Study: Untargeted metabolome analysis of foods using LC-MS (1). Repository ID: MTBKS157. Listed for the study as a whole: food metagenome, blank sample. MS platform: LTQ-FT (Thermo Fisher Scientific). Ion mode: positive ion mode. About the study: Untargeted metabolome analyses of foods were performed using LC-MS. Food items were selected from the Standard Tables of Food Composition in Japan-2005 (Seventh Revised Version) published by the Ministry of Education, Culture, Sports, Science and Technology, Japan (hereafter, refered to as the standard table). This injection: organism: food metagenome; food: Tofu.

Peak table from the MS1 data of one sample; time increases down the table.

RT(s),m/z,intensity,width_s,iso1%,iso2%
702,751.229,9.1e4,10,31,-
702,603.154,4.6e4,28,-,-
702,682.250,4.5e4,29,20,-
702,379.121,2.9e4,17,-,-
704,721.239,7.8e4,13,24,-
704,455.117,3.8e4,8,-,-
705,885.250,6.2e4,45,-,-
705,994.349,4.2e4,15,40,14
705,797.234,4.0e4,10,23,-
705,441.101,3.1e4,18,-,-
707,520.188,4.0e4,11,17,-
707,462.182,2.2e4,22,-,-
708,832.294,7.7e4,10,31,-
708,1174.411,3.4e4,8,43,-
708,738.151,2.8e4,14,-,-
710,945.270,3.5e4,27,-,-
710,537.203,2.7e4,11,30,-
712,363.068,5.4e4,7,-,-
712,383.077,4.1e4,10,-,-
712,552.433,2.7e4,24,-,-
712,472.166,2.3e4,10,-,-
713,702.266,5.1e4,10,-,-
713,503.208,4.6e4,13,19,-
713,789.177,3.4e4,13,-,-
713,552.427,2.8e4,10,-,-
713,634.219,2.5e4,11,-,-
715,690.533,4.3e4,20,-,-
715,613.809,4.2e4,11,-,-
715,869.275,2.9e4,29,-,-
715,1369.474,2.5e4,18,69,-
715,886.253,2.4e4,39,39,-
717,811.272,7.5e4,11,33,12
717,289.092,7.3e4,10,17,-
717,1027.357,6.6e4,13,41,-
717,523.187,4.4e4,19,-,-
717,1009.346,3.5e4,16,39,14
717,1189.409,3.1e4,16,67,-
717,991.336,2.3e4,13,53,-
717,973.325,2.3e4,11,43,-
717,671.201,2.3e4,11,-,-
717,1198.415,2.2e4,14,111,-
718,867.238,8.5e4,20,38,-
718,363.069,7.9e4,10,14,-
718,687.175,7.2e4,13,30,-
718,690.518,3.4e4,10,-,-
718,613.795,3.3e4,8,-,-
718,851.265,3.2e4,15,36,-
718,307.102,3.0e4,13,18,-
718,342.139,2.8e4,11,-,-
718,1191.345,2.5e4,14,64,-
718,361.134,2.2e4,11,-,-
720,522.203,9.3e4,21,20,-
720,689.212,6.2e4,21,35,-
720,1029.292,5.8e4,16,40,-
720,506.180,4.1e4,20,-,-
720,690.494,3.6e4,6,-,-
720,789.154,2.8e4,12,-,-
720,849.228,2.7e4,13,36,-
720,1026.372,2.6e4,26,-,-
720,509.148,2.4e4,13,-,-
720,664.117,2.2e4,18,29,-
721,1227.366,2.7e4,27,57,-
721,381.073,2.4e4,37,24,-
721,394.597,2.3e4,28,-,-
721,424.952,2.3e4,20,-,-
723,547.234,4.4e4,11,-,-
723,1209.356,3.4e4,21,-,-
723,1380.963,2.3e4,7,-,-
723,666.246,2.2e4,24,-,-
725,1054.317,4.0e4,16,98,-
725,476.197,3.2e4,13,-,-
725,883.757,2.5e4,8,76,-
725,464.143,2.3e4,11,-,-
726,867.282,4.4e4,11,78,-
726,696.224,3.2e4,15,63,-
726,712.199,2.9e4,18,52,-
726,619.219,2.9e4,11,-,-
726,1407.429,2.7e4,20,69,38
726,1038.343,2.7e4,15,98,-
728,264.071,1.0e5,5,-,-
728,1049.339,4.5e4,20,44,21
728,1044.383,4.0e4,21,45,15
728,883.257,3.9e4,16,57,-
728,613.842,2.6e4,10,-,-
730,702.267,8.4e4,21,33,-
730,738.151,4.8e4,11,28,-
731,775.136,4.4e4,12,33,32
733,458.187,9.7e4,13,17,-
733,246.059,2.3e4,8,-,-
733,861.294,2.3e4,11,29,-
735,246.060,8.5e4,20,-,-
735,690.541,3.4e4,8,-,-
735,613.818,3.0e4,15,-,-
736,302.027,5.7e4,5,-,-
736,948.304,2.6e4,15,34,-
738,986.260,6.0e4,20,45,17
738,379.134,4.7e4,11,-,-
738,623.213,3.7e4,20,-,-
738,970.288,2.2e4,13,30,-
739,628.169,1.0e5,20,24,6
